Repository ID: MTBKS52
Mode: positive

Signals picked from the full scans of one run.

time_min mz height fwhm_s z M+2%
16.32 710.663 2.5e1 7 - -
16.32 521.463 2.5e1 4 - -
16.32 683.614 2.1e1 5 - -
16.32 186.148 1.4e1 7 - -
16.33 611.611 3.8e1 2 - -
16.33 677.653 3.3e1 5 - -
16.33 511.490 2.8e1 5 - -
16.33 304.968 1.3e1 5 - -
16.34 565.542 6.1e1 12 - -
16.34 430.911 5.6e1 11 - -
16.34 686.643 5.1e1 6 - -
16.34 586.534 5.0e1 6 - -
16.34 656.608 4.6e1 6 - -
16.34 707.701 2.9e1 6 - -
16.34 492.441 2.8e1 6 - -
16.34 703.661 2.6e1 3 - -
16.34 486.498 1.9e1 5 - -
16.34 186.985 1.6e1 6 - -
16.34 456.449 1.2e1 4 - -
16.35 593.569 6.8e1 15 - -
16.35 560.508 5.9e1 15 - -
16.35 690.684 4.9e1 5 - -
16.35 184.985 3.0e1 4 - -
16.35 707.466 1.3e1 9 - -
16.35 512.514 4.8e1 9 - -
16.35 518.459 3.0e1 9 - -
16.35 573.504 3.0e1 10 - -
16.35 100.509 2.1e1 6 - -
16.35 483.460 1.4e1 7 - -
16.36 651.652 4.3e1 6 - -
16.36 528.544 3.1e1 3 - -
16.36 111.517 1.8e1 11 - -
16.37 496.475 5.0e1 8 - -
16.37 561.497 3.2e1 7 - -
16.37 613.530 2.9e1 4 - -
16.37 570.473 2.8e1 3 - -
16.37 504.445 2.7e1 6 - -
16.37 720.711 2.5e1 3 - -
16.37 102.085 1.7e1 7 - -
16.37 471.336 1.5e1 3 - -
16.38 520.475 4.8e1 10 - -
16.38 544.480 3.3e1 6 - -
16.38 584.597 3.1e1 2 - -
16.38 514.519 2.6e1 3 - -
16.38 454.433 1.6e1 5 - -
16.38 369.284 1.2e1 4 - -
16.39 600.540 6.0e1 22 - -
16.39 702.674 5.0e1 10 - -
16.39 680.683 4.3e1 6 - -
16.39 498.499 3.8e1 6 - -
16.39 506.451 3.3e1 6 - -
16.39 760.745 2.7e1 8 - -
16.39 470.470 2.3e1 5 - -
16.40 522.497 6.5e1 4 - -
16.40 617.576 5.0e1 6 - -
16.40 508.475 4.9e1 3 - -
16.40 572.503 4.4e1 9 - -
16.40 542.558 4.4e1 5 - -
16.40 586.527 4.2e1 7 - -
16.40 494.457 3.7e1 5 - -
16.40 717.670 2.0e1 2 - -
16.40 701.679 1.9e1 3 - -
16.40 758.731 1.9e1 4 - -
16.40 499.493 1.8e1 2 - -
16.40 644.594 6.2e1 5 - -
16.40 700.656 4.4e1 6 - -
16.40 561.509 3.7e1 5 - -
16.40 338.337 3.2e1 7 - -
16.40 657.589 3.1e1 4 - -
16.40 537.893 1.9e1 4 - -
16.40 100.505 1.7e1 6 - -
16.40 741.841 1.3e1 4 - -
16.41 635.607 5.1e1 4 - -
16.41 484.476 3.3e1 5 - -
16.41 558.484 3.0e1 5 - -
16.41 685.443 2.2e1 6 - -
16.41 140.990 1.4e1 5 - -
16.42 567.556 5.8e1 17 - -
16.42 586.515 3.8e1 4 - -
16.42 661.633 3.7e1 10 - -
16.42 506.465 3.1e1 8 - -
16.42 530.455 3.1e1 5 - -
16.42 742.703 2.4e1 5 - -
16.42 497.475 1.9e1 5 - -
16.43 603.566 5.6e1 5 - -
16.43 534.497 5.2e1 3 - -
16.43 623.627 4.4e1 3 - -
16.43 671.621 3.8e1 5 - -
16.43 629.562 3.3e1 4 - -
16.43 687.655 2.8e1 4 - -
16.43 545.470 2.2e1 4 - -
16.43 707.721 1.9e1 4 - -
16.43 170.095 1.5e1 6 - -
16.43 136.015 1.2e1 4 - -
16.44 563.518 4.7e1 6 - -
16.44 362.927 4.3e1 8 - -
16.44 393.298 1.7e1 4 - -
16.45 614.550 5.5e1 7 - -
16.45 698.650 4.3e1 6 - -
16.45 696.651 2.6e1 4 - -
16.45 129.987 2.5e1 9 - -
16.45 515.350 1.6e1 5 - -
16.46 670.621 3.7e1 9 - -
16.46 634.849 2.5e1 5 - -
16.46 509.346 9.1e0 5 - -
16.46 521.483 2.7e1 5 - -
16.47 574.530 6.6e1 7 - -
16.47 595.581 6.5e1 6 - -
16.47 482.461 4.2e1 8 - -
16.47 566.881 3.8e1 5 - -
16.47 469.919 2.5e1 6 - -
16.48 658.606 6.4e1 3 - -
16.48 406.321 6.2e1 4 1 -
16.48 674.650 5.6e1 9 - -
16.48 522.490 5.5e1 9 - -
16.48 642.592 5.4e1 15 - -
16.48 649.626 4.5e1 9 - -
16.48 611.620 3.5e1 7 - -
16.48 598.613 3.4e1 5 - -
16.48 684.627 3.3e1 8 - -
16.48 691.670 2.5e1 4 - -
16.48 509.471 1.9e1 9 - -
16.49 630.578 6.8e1 3 - -
16.49 508.481 4.4e1 4 - -
16.49 656.604 4.1e1 4 - -
16.49 587.516 4.0e1 6 - -
16.49 601.526 3.6e1 10 - -
16.49 670.609 3.6e1 7 - -
16.49 466.444 2.0e1 5 - -
16.49 100.508 1.8e1 5 - -
16.50 546.489 6.0e1 8 - -
16.50 676.651 5.5e1 5 - -
16.50 692.690 4.6e1 4 - -
16.50 647.611 4.6e1 8 - -
16.50 421.321 1.9e1 3 - -
16.50 507.453 1.6e1 5 - -
16.51 607.591 6.6e1 5 - -
16.51 610.618 6.3e1 8 - -
16.51 547.486 3.9e1 6 - -
16.51 665.646 3.6e1 4 - -
16.51 103.955 2.7e1 28 - -
16.51 711.653 2.0e1 6 - -
16.51 485.481 1.4e1 3 - -
16.51 560.501 4.9e1 8 - -
16.51 637.640 4.9e1 6 - -
16.51 631.577 4.8e1 10 - -
16.51 694.693 4.6e1 5 - -
16.51 645.592 4.2e1 4 - -
16.51 570.589 3.9e1 5 - -
16.51 589.533 3.9e1 8 - -
16.51 549.501 3.5e1 4 - -
16.51 559.489 3.1e1 6 - -
16.51 447.899 1.9e1 3 - -
16.52 539.534 4.3e1 6 - -
16.52 533.476 2.7e1 13 - -
16.52 468.443 2.3e1 4 - -
16.53 678.667 5.1e1 10 - -
16.53 603.540 5.1e1 9 - -
16.53 535.499 3.0e1 10 - -
16.53 521.474 2.9e1 4 - -
16.54 143.065 3.2e1 7 - -
16.54 529.444 1.8e1 3 - -
16.55 560.510 5.5e1 4 - -
16.55 688.666 4.8e1 9 - -
16.55 714.675 3.6e1 5 - -
16.55 537.518 3.5e1 4 - -
16.55 634.878 3.1e1 6 - -
16.55 653.629 3.1e1 4 - -
16.55 744.713 2.5e1 6 - -
16.55 393.290 1.7e1 5 - -
16.55 605.880 1.6e1 4 - -
16.56 561.499 4.2e1 5 - -
16.56 484.472 2.5e1 8 - -
16.56 699.619 2.0e1 5 - -
16.57 588.535 6.8e1 6 - -
16.57 591.549 6.1e1 23 - -
16.57 579.562 5.2e1 4 - -
16.57 512.516 4.4e1 5 - -
16.57 586.529 4.1e1 4 - -
16.57 537.505 3.7e1 4 - -
16.57 129.988 2.6e1 8 - -
16.57 571.483 2.2e1 4 - -
16.57 628.561 5.5e1 5 - -
16.57 551.523 4.9e1 7 - -
16.57 569.568 4.8e1 11 - -
16.57 362.917 4.6e1 3 - -
16.57 496.481 4.4e1 14 - -
16.57 686.647 4.3e1 7 - -
16.57 585.502 2.8e1 4 - -
16.57 143.067 2.7e1 8 - -
16.57 527.528 2.5e1 9 - -
16.57 511.506 1.9e1 4 - -
16.58 508.476 5.7e1 7 - -
16.58 649.619 4.9e1 5 - -
16.58 583.580 4.5e1 5 - -
16.58 601.538 4.1e1 8 - -
16.58 643.582 3.9e1 6 - -
16.58 704.701 3.8e1 7 - -
16.58 102.126 1.0e1 3 - -
16.58 755.736 1.0e1 6 - -
16.59 663.647 4.1e1 8 - -
16.59 659.604 3.4e1 10 - -
16.59 470.464 2.9e1 2 - -
16.59 699.663 2.3e1 5 - -
16.59 673.877 1.6e1 6 - -
16.60 676.654 6.8e1 9 - -
16.60 605.570 6.2e1 12 - -
16.60 406.325 5.7e1 18 - -
16.60 553.541 5.0e1 16 - -
16.60 640.554 2.9e1 5 - -
16.60 492.442 2.7e1 5 - -
16.60 326.875 1.9e1 3 - -
16.61 593.566 6.4e1 4 - -
16.61 647.611 4.8e1 6 - -
16.61 589.527 4.1e1 6 - -
16.61 539.521 4.0e1 3 - -
16.61 700.652 3.7e1 5 - -
16.61 570.486 2.4e1 4 - -
16.62 685.434 2.4e1 7 - -
16.62 139.988 1.2e1 5 - -
16.62 678.675 4.9e1 3 - -
16.62 651.647 3.8e1 6 - -
16.62 146.981 3.7e1 27 - -
16.62 661.638 3.4e1 2 - -
16.62 716.699 3.3e1 9 - -
16.62 401.932 2.7e1 6 - -
16.62 619.448 2.5e1 5 - -
16.62 834.715 1.7e1 3 - -
16.63 548.504 6.6e1 4 - -
16.63 664.650 6.0e1 7 - -
16.63 605.563 5.3e1 6 - -
16.63 672.633 4.7e1 10 - -
16.63 575.511 3.8e1 9 - -
16.63 528.542 3.0e1 8 - -
16.63 838.817 2.0e1 5 - -
16.63 513.510 1.8e1 5 - -
16.63 617.432 1.7e1 5 - -
16.64 565.541 6.3e1 11 - -
16.64 633.600 5.7e1 5 - -
16.64 600.536 5.2e1 5 - -
16.64 649.636 4.5e1 4 - -
16.64 716.683 3.7e1 6 - -
16.64 587.520 3.2e1 4 - -
16.64 421.330 2.3e1 5 - -
16.64 838.793 2.2e1 5 - -
16.64 519.460 2.0e1 8 - -
16.65 574.519 5.9e1 8 - -
16.65 609.603 5.5e1 2 - -
16.65 577.538 5.3e1 8 - -
16.65 603.549 5.0e1 8 - -
16.65 628.572 4.7e1 6 - -
16.65 529.401 3.8e1 4 - -
16.65 569.569 3.6e1 7 - -
16.65 657.591 3.6e1 7 - -
16.65 558.480 3.5e1 5 - -
16.65 624.201 3.1e1 5 - -
16.65 695.655 2.5e1 5 - -
16.65 605.886 2.4e1 5 - -
16.65 505.443 1.6e1 4 - -
16.65 729.689 1.2e1 4 - -
16.66 638.630 6.2e1 4 1 -
16.66 595.592 6.1e1 10 - -
16.66 631.575 5.0e1 6 - -
16.66 589.540 4.4e1 5 - -
16.66 702.854 2.9e1 4 - -
16.66 326.870 1.9e1 5 - -
16.66 304.969 1.5e1 6 - -
16.66 711.662 1.1e1 4 - -
16.67 522.487 5.8e1 7 - -
16.67 397.319 4.9e1 9 - -
16.67 532.476 3.9e1 8 - -
16.67 570.580 3.5e1 6 - -
16.67 612.189 2.4e1 7 - -
16.67 707.673 2.0e1 4 - -
16.67 102.127 1.0e1 5 - -
16.68 760.750 2.1e1 5 - -
16.68 530.839 1.8e1 4 - -
16.68 464.413 1.8e1 6 - -
16.68 478.429 1.5e1 5 - -
16.68 112.112 1.2e1 4 - -
16.68 498.893 3.9e1 6 - -
16.68 509.479 2.3e1 5 - -
16.68 746.747 2.2e1 4 - -
16.69 265.958 6.6e1 29 - -
16.69 615.545 4.5e1 4 - -
16.69 429.237 4.2e1 5 - -
16.69 571.471 2.5e1 7 - -
16.69 559.495 2.4e1 7 - -
16.69 507.467 2.2e1 4 - -
16.70 537.509 3.6e1 5 - -
16.70 129.986 3.3e1 11 - -
16.70 498.489 3.2e1 3 - -
16.70 326.881 2.5e1 4 - -
16.70 492.448 2.4e1 6 - -
16.70 401.275 1.4e1 5 - -
16.71 610.173 5.6e1 9 - -
16.71 627.559 4.2e1 4 - -
16.71 523.497 3.2e1 8 - -
16.71 677.664 3.0e1 4 - -
16.72 607.587 6.1e1 4 - -
16.72 534.488 5.6e1 9 - -
16.72 553.531 5.2e1 7 - -
16.72 666.677 5.0e1 8 - -
16.72 568.432 1.7e1 5 - -
16.73 652.652 6.2e1 6 - -
16.73 631.580 5.8e1 8 - -
16.73 670.614 4.5e1 6 - -
16.73 698.665 3.1e1 3 - -
16.73 728.709 2.9e1 4 - -
16.73 485.367 2.5e1 4 - -
16.73 974.781 1.8e1 5 - -
16.73 664.654 6.7e1 5 - -
16.73 560.505 5.5e1 11 - -
16.73 494.451 3.9e1 15 - -
16.73 645.600 3.9e1 5 - -
16.73 634.855 3.6e1 5 - -
16.73 484.478 3.4e1 5 - -
16.73 684.617 3.3e1 13 - -
16.73 547.481 3.2e1 9 - -
16.73 710.672 2.6e1 3 - -
16.73 803.769 1.1e1 4 - -
16.74 554.542 6.7e1 4 - -
16.74 548.512 6.7e1 11 - -
16.74 658.616 5.9e1 7 - -
16.74 635.618 5.7e1 7 - -
16.74 530.830 1.9e1 8 - -
16.74 147.932 1.1e1 3 - -
16.75 630.577 6.5e1 7 - -
16.75 579.546 5.8e1 4 - -
16.75 672.624 5.4e1 10 - -
16.75 522.501 5.1e1 4 - -
16.75 563.521 4.6e1 20 - -
16.75 569.580 3.9e1 13 - -
16.75 624.187 2.4e1 6 - -
16.75 673.848 2.1e1 4 - -
16.76 628.563 5.0e1 7 - -
16.76 566.878 4.2e1 11 - -
16.76 514.525 3.3e1 9 - -
16.76 469.920 3.2e1 10 - -
16.76 143.064 2.9e1 7 - -
16.76 528.544 2.7e1 7 - -
16.76 834.705 1.3e1 4 - -
16.77 609.602 6.8e1 9 - -
16.77 674.644 6.4e1 19 1 -
16.77 624.632 6.2e1 6 - -
16.77 611.168 3.4e1 3 - -
16.77 401.936 2.5e1 14 - -
16.77 585.488 2.3e1 8 - -
16.77 527.527 2.2e1 2 - -
16.77 585.633 1.4e1 5 - -
16.77 357.258 1.3e1 4 - -
16.78 362.920 5.8e1 4 - -
16.78 565.543 5.5e1 6 - -
16.78 642.579 5.0e1 5 - -
16.78 587.522 3.5e1 5 - -
16.78 741.852 1.8e1 14 - -
16.79 586.514 5.1e1 15 - -
16.79 643.574 4.6e1 11 - -
16.79 659.607 4.0e1 3 - -
16.79 718.706 3.6e1 4 - -
16.79 702.857 3.3e1 4 - -
16.79 584.479 2.3e1 4 - -
16.79 637.515 2.0e1 4 - -
16.79 571.469 1.7e1 6 - -
16.79 588.542 6.3e1 16 - -
16.79 537.499 4.6e1 6 - -
16.79 655.569 2.4e1 5 - -
16.79 186.147 1.7e1 10 - -
16.79 478.423 1.6e1 5 - -
16.80 644.598 6.5e1 5 - -
16.80 651.641 5.3e1 7 - -
16.80 649.624 5.2e1 3 - -
16.80 546.496 5.0e1 7 - -
16.80 615.552 4.4e1 8 - -
16.80 670.618 4.3e1 5 - -
16.80 385.287 2.1e1 3 - -
16.81 660.628 6.6e1 5 - -
16.81 593.566 6.6e1 11 - -
16.81 510.493 5.2e1 22 - -
16.81 677.672 3.4e1 4 - -
16.81 487.360 3.2e1 2 - -
16.81 653.653 2.7e1 6 - -
16.81 447.907 2.0e1 4 - -
16.81 516.451 1.9e1 7 - -
16.81 454.434 1.4e1 4 - -
16.82 688.655 5.9e1 12 - -
16.82 362.924 5.6e1 2 - -
16.82 637.626 5.2e1 4 - -
16.82 603.558 4.7e1 5 - -
16.82 684.629 4.5e1 8 - -
16.82 589.523 4.1e1 4 - -
16.82 629.553 4.1e1 8 - -
16.82 566.890 3.7e1 10 - -
16.82 605.889 1.9e1 6 - -
16.82 707.495 1.8e1 5 - -
16.82 105.953 1.2e1 4 - -
16.83 540.535 6.8e1 9 - -
16.83 588.532 6.5e1 16 - -
16.83 671.604 4.0e1 6 - -
16.83 587.511 2.8e1 3 - -
